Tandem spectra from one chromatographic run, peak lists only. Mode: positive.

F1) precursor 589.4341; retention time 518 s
# m/z (Th),Abund
407.2996,5.5
352.2425,7.2
349.2556,5.0
334.2388,5.6
291.2140,10.2
234.1749,11.4
233.1722,39.0
176.1393,9.9
175.1343,53.5
174.1502,7.8
173.1552,41.3
118.0920,5.5
117.0900,100.0
117.0529,4.9
115.1100,65.7
115.0735,8.1
101.0958,12.2
99.0771,4.4
95.0834,4.7
87.0412,6.0

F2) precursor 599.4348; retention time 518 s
# m/z (Th),Abund
597.4374,100.0
597.3771,7.8
596.5199,8.5
429.2889,5.9
376.2294,5.7
301.2243,12.7
281.2507,9.1
243.1765,8.6
233.1758,10.6
231.1972,11.7
214.1595,18.3
185.1377,13.8
175.1384,11.9
173.1546,50.0
157.1255,6.5
117.0898,28.9
115.1102,54.8
115.0744,7.1
101.0952,11.5
99.0810,10.8
87.0413,10.8
81.0286,26.9

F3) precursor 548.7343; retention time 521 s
# m/z (Th),Abund
545.3635,7.1
501.5228,5.1
383.1241,4.7
296.2586,9.2
291.7841,4.8
291.2109,9.5
233.1752,39.2
204.1558,15.2
176.1391,12.8
175.1318,100.0
171.1243,4.7
166.1290,9.9
157.1191,6.6
149.1329,5.0
146.1131,16.4
123.0788,4.5
117.0905,80.3
115.0767,7.2
108.0856,11.7
101.0959,17.6
97.0638,6.2
87.0419,4.5

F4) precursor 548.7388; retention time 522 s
# m/z (Th),Abund
533.4431,5.2
425.3831,5.3
407.2980,5.2
349.2544,6.3
233.1768,36.7
204.1586,4.1
185.1357,4.1
176.1332,7.0
175.1331,86.3
173.1144,5.3
165.1281,4.5
157.1212,8.5
146.1114,23.9
139.1167,5.2
117.0903,100.0
115.0747,9.5
108.0828,4.4

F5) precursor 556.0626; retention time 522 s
# m/z (Th),Abund
554.4149,18.4
553.4203,52.7
553.3807,15.7
542.4969,9.5
473.3656,15.1
403.3582,10.0
371.2896,9.5
349.2541,12.7
310.2074,9.5
305.2567,12.2
291.2147,18.1
282.0552,9.2
233.1785,45.7
227.2070,9.2
215.1449,17.3
209.1553,9.7
186.1200,40.6
175.1314,67.3
146.1143,11.1
117.0911,100.0
81.0284,17.6
79.0646,10.5

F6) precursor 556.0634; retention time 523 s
# m/z (Th),Abund
554.4085,29.3
553.4075,100.0
537.4352,8.7
447.2942,6.0
373.3869,7.5
371.2391,10.4
291.2119,10.7
273.1859,8.7
265.2535,10.4
234.1861,6.0
233.1758,15.9
221.8274,6.8
215.1475,27.7
204.1518,6.7
186.1299,30.9
176.1358,6.9
175.1336,24.7
157.1189,7.5
117.0892,48.8
95.0844,9.3
87.0464,11.1
81.0295,20.0

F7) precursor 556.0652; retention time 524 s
# m/z (Th),Abund
554.4118,40.3
553.4946,4.8
553.4100,100.0
553.3459,4.9
521.4308,7.6
487.3286,5.2
389.2565,7.7
373.3815,8.1
291.2207,9.9
244.1651,16.7
233.1744,15.1
215.1469,14.9
186.1248,51.3
176.1444,4.8
175.1318,40.0
146.1146,6.2
117.0903,83.3
115.0737,9.9
108.0851,7.3
99.0791,7.3
95.0825,5.2
81.0285,18.4

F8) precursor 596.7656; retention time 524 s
# m/z (Th),Abund
594.8515,8.1
349.2655,12.2
327.3456,14.8
310.3096,30.1
277.2241,7.9
233.1792,12.6
218.1578,15.8
215.1333,7.0
189.1452,9.2
186.7984,8.5
186.1222,16.2
175.1326,45.3
161.1299,7.1
144.1055,13.9
131.0994,24.1
118.0915,10.5
117.0904,100.0
117.0526,21.4
102.0749,16.2
99.0791,17.5
87.0433,11.5
86.0588,63.3

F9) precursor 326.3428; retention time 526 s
# m/z (Th),Abund
326.3443,100.0
282.3126,8.7
244.0685,6.3
174.9858,7.9
114.0953,4.6
85.1019,7.6

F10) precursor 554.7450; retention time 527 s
# m/z (Th),Abund
389.2800,9.4
331.2468,5.6
302.2106,8.2
292.2190,10.6
291.2173,11.0
255.2355,9.2
244.1640,9.7
235.1672,6.5
233.1756,43.1
218.2109,6.2
215.1441,13.1
204.1548,10.5
195.8026,7.0
186.1239,43.8
175.1355,32.0
157.1220,7.0
146.1131,9.4
117.0893,100.0
115.0739,15.6
108.0862,8.2
81.0693,6.0
81.0287,10.3

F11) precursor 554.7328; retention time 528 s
# m/z (Th),Abund
551.5095,15.2
313.1982,13.0
296.2529,10.5
291.2184,19.1
281.2455,9.3
273.1948,31.1
264.1812,13.8
255.2336,22.2
233.1740,51.2
215.1454,19.3
201.8063,9.9
186.1243,61.5
179.1813,10.7
175.1351,67.3
157.1019,13.0
146.1107,20.4
133.0876,10.9
118.0919,18.1
117.0905,100.0
99.0806,10.9
97.1000,9.3
81.0294,44.2

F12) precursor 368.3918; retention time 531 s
# m/z (Th),Abund
368.3882,100.0
366.3640,6.5
349.3279,7.4
284.3001,8.3
256.2625,5.6
200.2018,11.9
185.1643,5.2
184.1161,6.1
183.1852,4.9
161.0986,5.2
144.1377,6.3
123.1104,5.6

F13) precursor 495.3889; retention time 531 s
# m/z (Th),Abund
493.4628,6.7
493.2215,6.9
477.8187,4.6
457.3302,7.9
457.2787,6.3
453.3476,6.5
436.3516,8.8
435.3558,29.9
433.3480,4.8
375.3537,6.3
363.7842,4.4
283.1726,9.0
267.1550,14.4
262.1275,4.4
249.2601,7.1
157.1250,4.2
155.0130,12.8
101.0571,6.7
98.9824,100.0
85.1050,7.7

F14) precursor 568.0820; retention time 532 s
# m/z (Th),Abund
566.5639,39.7
565.5666,100.0
349.2623,7.2
327.3484,8.7
312.2473,5.7
311.3192,15.6
310.3103,60.6
309.3280,15.1
299.3115,9.3
291.2148,9.9
283.2869,12.0
282.2785,62.7
281.2972,12.6
233.1741,24.2
204.1541,10.4
175.1319,54.8
146.1111,10.1
137.1074,6.4
118.0960,7.4
117.0908,71.0
115.0748,12.2
99.0784,8.3

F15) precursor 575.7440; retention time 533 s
# m/z (Th),Abund
573.4578,19.5
559.4692,80.1
558.4590,23.3
541.4479,16.1
506.3152,16.4
335.2356,16.4
305.2603,17.1
291.2195,20.2
280.2318,16.8
279.2209,15.8
278.2216,17.5
244.1659,46.2
233.1745,28.4
215.1448,40.4
213.1521,16.4
186.1219,67.8
176.1374,15.4
175.1310,89.7
146.1114,19.5
117.0893,100.0
87.0425,19.9
81.0298,50.7

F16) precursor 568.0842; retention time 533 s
# m/z (Th),Abund
566.5717,49.9
565.5667,100.0
328.3449,6.2
327.3371,18.9
311.3117,21.6
310.3104,62.4
309.3264,14.6
299.3068,13.5
291.2189,9.9
283.2826,13.0
282.2799,65.4
281.2962,12.9
233.1743,39.0
204.1532,6.0
176.1374,11.1
175.1330,71.7
146.1120,14.0
117.0894,71.7
115.0742,4.7
108.0861,6.2
99.0803,9.0
87.0429,8.6

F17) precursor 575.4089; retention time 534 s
# m/z (Th),Abund
575.4081,17.2
573.2912,15.9
447.2851,16.9
441.3696,16.2
425.3252,15.6
389.2618,24.7
334.2405,22.7
262.1977,14.9
251.1994,18.5
233.1753,49.3
215.1467,26.6
201.1592,13.0
186.1275,28.2
175.1336,87.4
171.1029,15.9
157.1022,21.4
146.1102,29.2
117.0891,100.0
115.0749,13.6
99.0773,14.3
87.0400,19.8
81.0255,21.1

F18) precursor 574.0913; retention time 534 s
# m/z (Th),Abund
559.4747,20.8
349.2571,6.2
331.2121,8.0
313.1982,6.5
291.2183,14.7
259.8480,8.4
244.1678,11.2
234.1712,10.2
233.1755,46.0
215.1462,35.7
204.1526,10.9
186.1257,32.6
176.1355,8.7
175.1343,83.7
157.1056,11.0
146.1112,20.9
123.1127,8.4
117.0893,100.0
115.0710,6.2
99.0788,6.8
87.0424,7.1
81.0293,16.9

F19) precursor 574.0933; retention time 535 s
# m/z (Th),Abund
559.4665,16.1
558.4644,6.4
557.4385,7.5
541.4708,12.7
429.2828,11.8
302.2047,9.2
244.1667,15.2
234.1792,11.0
233.1756,30.1
215.1445,22.4
195.1432,9.8
188.0885,6.1
186.1232,35.9
175.1310,59.4
175.1019,10.6
157.1026,7.1
118.0932,20.7
117.0903,100.0
108.0862,20.3
101.0957,9.8
99.0813,12.0
81.0299,22.5

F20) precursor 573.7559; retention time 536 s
# m/z (Th),Abund
559.4700,14.4
557.4550,10.6
461.3691,8.5
449.3012,7.6
447.2894,8.2
429.2841,7.7
371.2378,10.3
291.2136,13.8
273.6983,7.6
273.1834,15.8
244.1673,15.8
233.1744,45.7
215.1458,18.1
195.1508,9.4
186.1248,58.7
177.1134,7.7
175.1322,47.9
173.1546,7.7
133.0993,9.9
117.0913,100.0
99.0838,15.8
81.0310,17.6

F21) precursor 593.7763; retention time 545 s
# m/z (Th),Abund
505.3394,12.5
352.2509,17.7
312.3002,10.9
311.3156,12.5
310.3133,10.5
293.7006,10.7
291.2174,15.1
273.1891,12.3
244.1630,24.1
233.1727,46.9
215.1465,33.0
204.1521,12.1
186.1221,43.7
176.1378,27.0
175.1328,89.8
137.1028,13.5
118.0925,12.9
117.0905,100.0
115.0732,14.5
108.0816,19.1
87.0408,10.7
81.0317,19.3

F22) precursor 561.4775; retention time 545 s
# m/z (Th),Abund
561.4838,20.4
559.4717,6.9
559.3823,9.5
327.3339,13.0
311.3126,6.9
310.3108,100.0
309.3214,11.1
299.3087,11.9
283.2839,6.7
282.2793,69.3
281.2972,10.9
124.0862,7.7
87.0426,4.1

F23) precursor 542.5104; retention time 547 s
# m/z (Th),Abund
542.5181,100.0
540.5269,7.2
539.2687,8.0
526.5237,8.2
525.5188,26.4
524.5068,55.1
507.4940,7.8
506.4909,10.5
312.2942,13.0
294.7667,8.5
291.2086,6.2
288.3017,6.6
282.2787,7.8
270.2814,8.5
255.2441,6.4
252.2614,14.4
240.2736,6.6
237.2133,6.2
175.1373,6.2
142.0319,7.8
87.0414,26.6
81.0682,9.5

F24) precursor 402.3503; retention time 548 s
# m/z (Th),Abund
402.3508,100.0
400.3781,2.0
400.3009,2.2
400.2375,1.9
364.8966,1.1
319.8347,1.4
195.8245,1.1
191.1056,3.7
178.0909,2.9
177.0916,21.4
171.1127,1.1
163.0818,1.5
151.0717,1.5
150.0628,3.3
149.1289,1.2
138.0663,17.4
137.0593,24.3
136.0496,4.7
130.0745,1.0
121.0624,1.4
83.0834,1.3
81.0714,1.4

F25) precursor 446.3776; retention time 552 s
# m/z (Th),Abund
444.3251,22.2
443.3443,31.5
429.3623,27.5
428.3642,100.0
385.2461,22.8
281.2738,17.4
217.1151,20.1
205.1272,17.4
204.1096,16.8
189.0861,16.1
183.1709,16.1
183.0782,22.2
175.1352,16.1
165.0856,42.3
153.1759,22.2
151.0734,24.8
150.0249,16.1
149.0163,16.1
140.0459,18.1
139.0750,36.3
117.0890,18.8
111.1115,20.8

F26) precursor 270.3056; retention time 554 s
# m/z (Th),Abund
226.0535,59.2
212.1204,77.8
129.1265,100.0

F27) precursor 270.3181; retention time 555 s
# m/z (Th),Abund
270.3162,100.0
251.2298,4.2
242.2551,4.0
230.1427,4.5
183.0996,4.5
132.8544,3.4
132.0622,6.6
127.1422,4.4
121.0988,4.2
113.0572,4.5
85.0995,17.2

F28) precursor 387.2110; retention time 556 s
# m/z (Th),Abund
385.3877,23.2
385.2581,100.0
368.2713,25.6
358.2171,34.1
341.1986,98.8
339.3394,22.0
320.3275,20.7
281.0510,29.3
204.0372,39.0
176.1353,31.7
175.1071,28.1
167.1029,31.7
161.1340,24.4
153.0747,28.1
121.1034,29.3
109.0980,37.8
100.0732,34.1
84.0861,25.6

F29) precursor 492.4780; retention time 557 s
# m/z (Th),Abund
490.4493,20.7
490.3547,38.8
476.4564,37.9
471.4248,22.4
467.4072,21.6
455.2589,20.7
454.3204,19.0
453.3241,26.7
436.3600,26.7
435.3594,75.9
358.3582,21.6
283.1764,37.1
257.0960,19.0
252.0130,34.5
251.1946,24.1
236.2402,66.4
224.2369,22.4
202.1409,19.0
181.1512,24.1
107.9678,21.6
98.9833,100.0
89.0610,22.4

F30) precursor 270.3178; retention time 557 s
# m/z (Th),Abund
270.3141,100.0
228.1123,7.3
226.1827,9.3
224.1331,10.0
194.1259,9.7
177.1287,10.7
167.1419,9.7
152.1134,9.3
141.9797,5.5
123.1124,9.7
99.1142,8.6

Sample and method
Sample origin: Homo sapiens
Instrument: maXis impact HD
Sample: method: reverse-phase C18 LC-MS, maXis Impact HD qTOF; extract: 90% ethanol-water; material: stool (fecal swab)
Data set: American Gut Phase 1 - Metabolomics
Keywords: human, stool, fecal, metabolome
